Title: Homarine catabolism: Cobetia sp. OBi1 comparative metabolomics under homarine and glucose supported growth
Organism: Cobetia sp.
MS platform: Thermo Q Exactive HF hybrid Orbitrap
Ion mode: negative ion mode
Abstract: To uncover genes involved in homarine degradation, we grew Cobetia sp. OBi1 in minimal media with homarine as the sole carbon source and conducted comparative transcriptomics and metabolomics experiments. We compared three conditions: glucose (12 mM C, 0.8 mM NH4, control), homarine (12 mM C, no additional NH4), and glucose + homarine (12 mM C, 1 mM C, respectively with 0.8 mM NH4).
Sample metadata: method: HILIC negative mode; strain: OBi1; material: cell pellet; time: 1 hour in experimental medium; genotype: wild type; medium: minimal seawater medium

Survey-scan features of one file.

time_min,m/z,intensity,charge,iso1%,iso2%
9.42,145.051,2.3e5,-,-,-
9.42,143.070,2.0e5,-,-,-
9.42,131.035,1.8e5,-,-,-
9.42,65.013,1.7e5,-,-,-
9.42,130.040,1.5e5,-,-,-
9.42,148.051,1.3e5,-,-,-
9.42,134.035,1.2e5,-,-,-
9.42,100.970,1.2e5,-,-,-
9.42,122.035,1.1e5,-,-,-
9.42,133.051,1.0e5,-,-,-
9.42,157.051,1.0e5,-,-,-
9.42,118.040,9.7e4,-,-,-
9.42,107.024,8.6e4,-,-,-
9.42,116.024,7.5e4,-,-,-
9.42,172.028,7.2e4,-,-,-
9.42,108.019,6.8e4,-,-,-
9.42,186.078,6.8e4,-,-,-
9.42,189.078,5.4e4,-,-,-
9.42,149.046,5.3e4,-,-,-
9.42,144.056,5.0e4,-,-,-
9.42,172.062,4.9e4,-,-,-
9.42,319.241,4.1e4,-,-,-
9.42,139.050,3.4e4,-,-,-
9.42,121.040,3.1e4,-,-,-
9.44,251.077,2.3e5,1,12,-
9.44,110.898,7.7e4,-,-,-
9.44,173.083,3.8e4,-,-,-
9.44,175.072,3.7e4,-,-,-
9.44,99.055,3.6e4,-,-,-
9.45,204.062,5.4e4,-,-,-
9.45,245.115,4.6e4,-,-,-
9.45,116.071,2.9e4,-,-,-
9.47,249.062,8.6e4,-,-,-
9.47,125.899,6.8e4,-,-,-
9.47,141.501,6.4e4,-,-,-
9.47,96.722,5.0e4,-,-,-
9.47,201.022,4.5e4,-,-,-
9.47,99.925,2.7e4,-,-,-
9.48,114.935,1.9e5,-,-,-
9.48,199.970,8.5e4,-,-,-
9.48,147.067,8.4e4,-,-,-
9.48,140.634,6.0e4,-,-,-
9.48,227.286,5.0e4,-,-,-
9.48,197.958,3.6e4,-,-,-
9.48,107.037,3.5e4,-,-,-
9.50,248.053,2.6e5,1,14,41
9.50,207.051,2.0e5,-,-,-
9.50,217.014,1.7e5,-,-,-
9.50,199.025,1.1e5,-,-,-
9.50,108.901,1.1e5,-,-,-
9.50,103.998,8.2e4,-,-,-
9.50,61.998,6.9e4,-,-,-
9.50,62.984,5.0e4,-,-,-
9.50,183.999,4.3e4,-,-,-
9.50,520.074,3.7e4,-,-,-
9.50,98.948,3.3e4,-,-,-
9.50,520.056,3.1e4,-,-,-
9.50,224.007,2.8e4,-,-,-
9.51,141.035,9.1e4,-,-,-
9.51,178.040,7.9e4,-,-,-
9.51,305.977,5.0e4,-,-,-
9.51,285.039,4.7e4,-,-,-
9.51,98.947,3.5e4,-,-,-
9.51,252.974,3.5e4,-,-,-
9.51,210.938,3.0e4,-,-,-
9.53,361.091,7.2e4,-,-,-
9.53,63.991,6.7e4,-,-,-
9.53,473.283,3.8e4,-,-,-
9.53,517.990,3.4e4,-,-,-
9.55,167.021,2.3e5,-,-,-
9.55,258.057,7.1e4,-,-,-
9.55,141.097,6.4e4,-,-,-
9.55,513.996,3.0e4,-,-,-
9.56,112.985,1.5e5,-,-,-
9.56,460.993,9.8e4,-,-,-
9.56,252.942,7.7e4,-,-,-
9.56,116.003,5.2e4,-,-,-
9.56,358.980,3.6e4,-,-,-
9.56,112.922,2.7e4,-,-,-
9.58,144.969,2.5e5,-,-,-
9.58,303.980,1.1e5,-,-,-
9.58,250.977,9.4e4,-,-,-
9.58,329.483,8.1e4,-,-,-
9.58,356.983,8.0e4,-,-,-
9.58,354.987,7.1e4,-,-,-
9.58,110.916,6.5e4,-,-,-
9.58,176.952,5.6e4,-,-,-
9.58,227.281,3.9e4,-,-,-
9.58,458.996,3.9e4,-,-,-
9.58,357.982,3.0e4,-,-,-
9.59,125.945,2.3e5,-,-,-
9.59,225.017,1.6e5,-,-,-
9.59,462.990,1.5e5,1,24,67
9.59,106.922,1.4e5,-,-,-
9.59,246.983,9.1e4,-,-,-
9.59,328.485,7.6e4,-,-,-
9.59,299.986,7.0e4,-,-,-
9.59,409.987,5.9e4,-,-,-
9.59,331.480,5.4e4,-,-,-
9.59,118.000,4.3e4,-,-,-
9.59,327.486,4.2e4,-,-,-
9.59,355.985,4.2e4,-,-,-
9.59,254.939,4.1e4,-,-,-
9.59,515.993,3.8e4,-,-,-
9.59,146.966,3.5e4,-,-,-
9.59,237.003,3.5e4,-,-,-
9.59,489.492,2.8e4,-,-,-
9.59,198.934,2.8e4,-,-,-
9.61,123.948,2.5e5,-,-,-
9.61,66.009,1.2e5,-,-,-
9.61,127.943,1.2e5,-,-,-
9.61,93.008,1.1e5,-,-,-
9.61,90.009,9.7e4,-,-,-
9.61,91.966,8.0e4,-,-,-
9.61,65.997,7.8e4,-,-,-
9.61,330.482,5.9e4,-,-,-
9.61,69.008,5.7e4,-,-,-
9.61,466.984,5.5e4,-,-,-
9.61,191.056,5.0e4,-,-,-
9.61,407.990,4.6e4,-,-,-
9.61,182.002,4.4e4,-,-,-
9.61,80.024,4.2e4,-,-,-
9.61,411.984,3.6e4,-,-,-
9.61,195.044,3.5e4,-,-,-
9.62,108.919,1.6e5,-,-,-
9.62,178.949,4.7e4,-,-,-
9.64,116.003,4.9e4,-,-,-
9.64,144.056,3.2e4,-,-,-
9.64,110.925,2.8e4,-,-,-
9.65,198.954,1.1e5,-,-,-
9.65,234.931,2.9e4,-,-,-
9.67,82.971,1.4e5,-,-,-
9.67,100.970,1.3e5,-,-,-
9.67,200.931,3.2e4,-,-,-
9.69,96.987,8.0e4,-,-,-
9.69,110.898,6.6e4,-,-,-
9.70,138.859,5.3e4,-,-,-
9.70,162.838,4.7e4,-,-,-
9.70,259.921,3.1e4,-,-,-
9.72,99.969,1.9e5,-,-,-
9.72,97.216,5.1e4,-,-,-
9.72,96.722,4.8e4,-,-,-
9.72,98.984,3.2e4,-,-,-
9.74,114.935,1.9e5,-,-,-
9.74,329.923,1.2e5,-,-,-
9.74,96.987,5.9e4,-,-,-
9.74,257.925,4.1e4,-,-,-
9.74,160.841,3.8e4,-,-,-
9.74,216.088,3.5e4,-,-,-
9.74,333.916,3.3e4,-,-,-
9.74,315.905,2.8e4,-,-,-
9.74,129.038,2.6e4,-,-,-
9.75,258.921,2.1e5,-,-,-
9.75,128.998,1.9e5,-,-,-
9.75,130.888,1.5e5,-,-,-
9.75,276.932,9.6e4,-,-,-
9.75,311.913,7.5e4,-,-,-
9.75,217.119,4.4e4,-,-,-
9.75,275.936,3.2e4,-,-,-
9.77,130.995,1.5e5,-,-,-
9.77,314.906,1.5e5,-,-,-
9.77,128.891,1.3e5,-,-,-
9.78,130.040,1.3e5,-,-,-
9.78,90.009,1.1e5,-,-,-
9.78,89.013,4.9e4,-,-,-
9.80,332.916,2.2e5,-,-,-
9.80,198.078,4.8e4,-,-,-
9.80,171.077,4.8e4,-,-,-
9.80,390.886,4.5e4,-,-,-
9.80,245.115,4.2e4,-,-,-
9.80,76.958,3.5e4,-,-,-
9.80,152.883,3.0e4,-,-,-
9.80,146.866,2.7e4,-,-,-
9.82,225.026,1.9e5,-,-,-
9.82,336.899,1.2e5,-,-,-
9.82,212.928,1.1e5,-,-,-
9.82,93.020,9.3e4,-,-,-
9.82,227.023,7.6e4,-,-,-
9.82,84.019,6.1e4,-,-,-
9.82,173.082,5.3e4,-,-,-
9.82,377.086,5.0e4,-,-,-
9.82,162.842,4.9e4,-,-,-
9.82,131.956,4.3e4,-,-,-
9.82,335.903,3.5e4,-,-,-
9.82,84.027,3.5e4,-,-,-
9.82,166.835,3.0e4,-,-,-
9.83,142.050,2.5e5,-,-,-
9.83,223.029,1.9e5,-,-,-
9.83,116.071,1.4e5,-,-,-
9.83,155.911,6.1e4,-,-,-
9.83,218.033,5.6e4,-,-,-
9.83,164.839,5.4e4,-,-,-
9.83,157.908,3.9e4,-,-,-
9.83,61.027,3.0e4,-,-,-
9.85,115.039,1.7e5,-,-,-
9.85,237.125,1.7e5,-,-,-
9.85,279.035,1.1e5,-,-,-
9.85,74.961,8.9e4,-,-,-
9.85,242.104,8.2e4,-,-,-
9.85,319.056,4.1e4,-,-,-
9.85,212.935,4.1e4,-,-,-
9.85,282.985,3.7e4,-,-,-
9.85,150.886,3.2e4,-,-,-
9.85,61.006,3.1e4,-,-,-
9.87,113.060,1.3e5,-,-,-
9.87,173.828,9.8e4,-,-,-
9.87,303.002,8.4e4,-,-,-
9.87,131.071,8.2e4,-,-,-
9.87,120.031,4.1e4,-,-,-
9.87,197.808,3.8e4,-,-,-
9.87,85.065,3.2e4,-,-,-
9.87,172.830,3.2e4,-,-,-
9.89,114.935,2.2e5,-,-,-
9.89,157.051,1.1e5,-,-,-
9.89,68.024,4.9e4,-,-,-
9.89,170.833,4.7e4,-,-,-
9.89,289.909,4.4e4,-,-,-
9.89,165.040,4.1e4,-,-,-
9.89,185.010,3.1e4,-,-,-
9.90,287.912,1.0e5,-,-,-
9.90,122.035,9.1e4,-,-,-
9.90,157.011,6.4e4,-,-,-
9.90,167.057,5.4e4,-,-,-
9.90,366.887,4.9e4,-,-,-
9.90,76.987,4.3e4,-,-,-
9.92,125.899,2.1e5,-,-,-
9.92,346.872,1.3e5,-,-,-
9.92,364.890,9.7e4,-,-,-
9.92,230.917,6.4e4,-,-,-
9.92,419.009,6.0e4,-,-,-
9.92,103.014,3.6e4,-,-,-
9.92,95.984,3.2e4,-,-,-
9.92,223.798,3.1e4,-,-,-
9.94,61.001,2.7e5,-,-,-
9.94,348.870,1.2e5,-,-,-
9.94,267.025,6.2e4,-,-,-
9.94,154.087,4.1e4,-,-,-
9.94,133.059,3.7e4,-,-,-
9.94,144.056,3.4e4,-,-,-
9.94,283.629,3.0e4,-,-,-
9.94,252.899,2.9e4,-,-,-
9.94,290.906,2.7e4,-,-,-
9.95,211.278,3.7e4,-,-,-
9.95,135.055,2.8e4,-,-,-
9.97,114.935,2.1e5,-,-,-
9.97,272.884,3.5e4,-,-,-
9.97,94.997,3.4e4,-,-,-
9.97,94.963,3.0e4,-,-,-
9.97,84.990,2.9e4,-,-,-
9.99,182.043,2.7e4,-,-,-
10.00,95.975,1.3e5,-,-,-
10.00,61.017,5.6e4,-,-,-
10.02,144.975,8.1e4,-,-,-
10.02,202.072,6.0e4,-,-,-
10.02,239.140,5.3e4,-,-,-
10.04,292.017,1.9e5,-,-,-
10.04,298.115,6.0e4,-,-,-
10.04,293.891,3.8e4,-,-,-
10.04,273.110,3.7e4,-,-,-
10.04,298.990,3.2e4,-,-,-
10.04,274.881,2.8e4,-,-,-
10.04,198.023,2.8e4,-,-,-
10.06,176.009,3.5e4,-,-,-
10.06,473.283,3.1e4,-,-,-
10.06,140.032,2.6e4,-,-,-
10.07,116.034,3.0e4,-,-,-
10.11,235.121,4.6e4,-,-,-
10.11,94.996,4.5e4,-,-,-
10.11,212.017,3.7e4,-,-,-
10.11,152.035,3.4e4,-,-,-
10.13,235.954,2.0e5,-,-,-
10.13,127.896,1.1e5,-,-,-
10.13,129.018,1.0e5,-,-,-
10.13,405.061,7.9e4,-,-,-
10.13,130.027,6.7e4,-,-,-
10.13,370.869,3.8e4,-,-,-
10.13,227.286,3.6e4,-,-,-
10.13,379.976,3.1e4,-,-,-
10.15,255.032,4.6e4,-,-,-
10.15,79.956,4.5e4,-,-,-
10.15,95.013,2.8e4,-,-,-
10.16,91.029,2.2e5,-,-,-
10.16,171.067,8.7e4,-,-,-
10.16,157.051,8.2e4,-,-,-
10.16,122.035,7.3e4,-,-,-
10.16,187.061,4.1e4,-,-,-
10.16,149.046,3.6e4,-,-,-
10.16,108.056,3.1e4,-,-,-
10.18,65.013,2.4e5,-,-,-
10.18,95.975,2.1e5,-,-,-
10.18,155.946,1.2e5,-,-,-
10.18,140.082,8.7e4,-,-,-
10.18,127.025,5.2e4,-,-,-
10.18,134.071,3.0e4,-,-,-
10.18,136.936,3.0e4,-,-,-
10.18,117.091,2.7e4,-,-,-
10.20,404.559,2.6e5,1,15,-
10.20,310.903,2.3e5,-,-,-
10.20,181.071,2.0e5,-,-,-
10.20,254.698,1.6e5,-,-,-
10.20,810.126,9.4e4,-,-,-
10.20,134.046,3.4e4,-,-,-
10.20,808.119,3.2e4,-,-,-
10.20,414.876,2.7e4,-,-,-
10.22,194.906,1.9e5,-,-,-
10.22,403.556,6.6e4,2,69,-
10.22,207.051,6.2e4,-,-,-
10.22,312.899,4.0e4,-,-,-
10.22,111.008,3.7e4,-,-,-
10.23,134.972,5.3e4,-,-,-
10.23,166.957,3.7e4,-,-,-
10.23,217.048,3.7e4,-,-,-
10.25,233.924,9.2e4,-,-,-
10.25,156.943,9.1e4,-,-,-
10.25,234.932,8.3e4,-,-,-
10.27,292.892,1.5e5,-,-,-
10.27,234.922,5.7e4,-,-,-
10.27,122.035,5.4e4,-,-,-
10.27,249.369,3.8e4,-,-,-
10.27,811.129,3.4e4,-,-,-
10.29,122.967,4.3e4,-,-,-
10.29,144.066,3.3e4,-,-,-
10.29,172.062,2.9e4,-,-,-
10.31,214.082,1.1e5,-,-,-
10.31,313.931,9.5e4,-,-,-
10.31,311.902,5.9e4,-,-,-
10.31,188.939,3.3e4,-,-,-
10.32,194.940,2.6e5,-,-,-
10.32,162.959,7.3e4,-,-,-
10.32,330.061,3.8e4,-,-,-
10.32,227.284,3.6e4,-,-,-
10.32,146.045,3.3e4,-,-,-
10.32,227.057,3.1e4,-,-,-
10.32,218.963,2.8e4,-,-,-
10.34,131.036,1.0e5,-,-,-
10.34,171.067,9.4e4,-,-,-
10.34,204.051,9.1e4,-,-,-
10.34,76.987,5.6e4,-,-,-
10.34,172.025,5.6e4,-,-,-
10.34,144.056,5.4e4,-,-,-
10.34,332.885,5.2e4,-,-,-
10.34,69.008,4.7e4,-,-,-
10.34,61.036,4.6e4,-,-,-
10.34,195.939,3.8e4,-,-,-
10.34,165.078,3.0e4,-,-,-
10.36,66.009,6.4e4,-,-,-
10.36,176.929,4.8e4,-,-,-
10.36,159.011,4.2e4,-,-,-
10.36,168.050,3.8e4,-,-,-
10.36,198.078,3.2e4,-,-,-
10.36,196.937,3.1e4,-,-,-
10.36,216.922,3.0e4,-,-,-
10.36,152.046,2.9e4,-,-,-
10.36,202.073,2.9e4,-,-,-
10.38,256.237,8.7e4,-,-,-
10.38,165.040,5.2e4,-,-,-
10.38,300.904,3.9e4,-,-,-
10.38,354.867,3.3e4,-,-,-
10.38,164.035,3.1e4,-,-,-
10.38,116.024,3.0e4,-,-,-
10.39,189.077,4.7e4,-,-,-
10.39,227.202,3.3e4,-,-,-
10.41,277.087,2.6e5,1,13,-
10.41,195.906,3.8e4,-,-,-
10.41,184.938,2.7e4,-,-,-
10.41,84.990,2.6e4,-,-,-
10.43,108.056,2.8e4,-,-,-
10.43,78.972,2.7e4,-,-,-
10.45,218.033,5.5e4,-,-,-
10.45,99.044,4.5e4,-,-,-
10.46,321.050,2.6e5,1,13,-
10.46,148.990,6.7e4,-,-,-
10.46,288.121,4.4e4,-,-,-
10.48,107.036,2.2e5,-,-,-
10.48,153.016,9.0e4,-,-,-
10.48,117.928,5.2e4,-,-,-
10.48,61.017,4.7e4,-,-,-
10.48,83.012,3.0e4,-,-,-
10.48,360.011,2.7e4,-,-,-
10.50,118.980,1.1e5,-,-,-
10.50,317.001,7.5e4,-,-,-
10.50,221.012,5.6e4,-,-,-
10.50,366.165,4.6e4,-,-,-
10.50,139.937,4.2e4,-,-,-
10.50,144.038,3.3e4,-,-,-
10.50,280.980,2.6e4,-,-,-
10.52,344.183,2.0e5,1,18,-
10.52,131.034,1.5e5,-,-,-
10.52,298.990,1.1e5,-,-,-
10.52,239.023,7.3e4,-,-,-
10.52,63.991,3.4e4,-,-,-
10.52,473.283,2.8e4,-,-,-
10.53,114.027,5.9e4,-,-,-
10.53,367.106,4.4e4,-,-,-
10.55,141.016,1.4e5,-,-,-
10.55,361.008,7.8e4,-,-,-
10.55,102.027,4.9e4,-,-,-
10.55,160.051,4.1e4,-,-,-
10.55,72.016,3.7e4,-,-,-
10.55,350.103,3.2e4,-,-,-
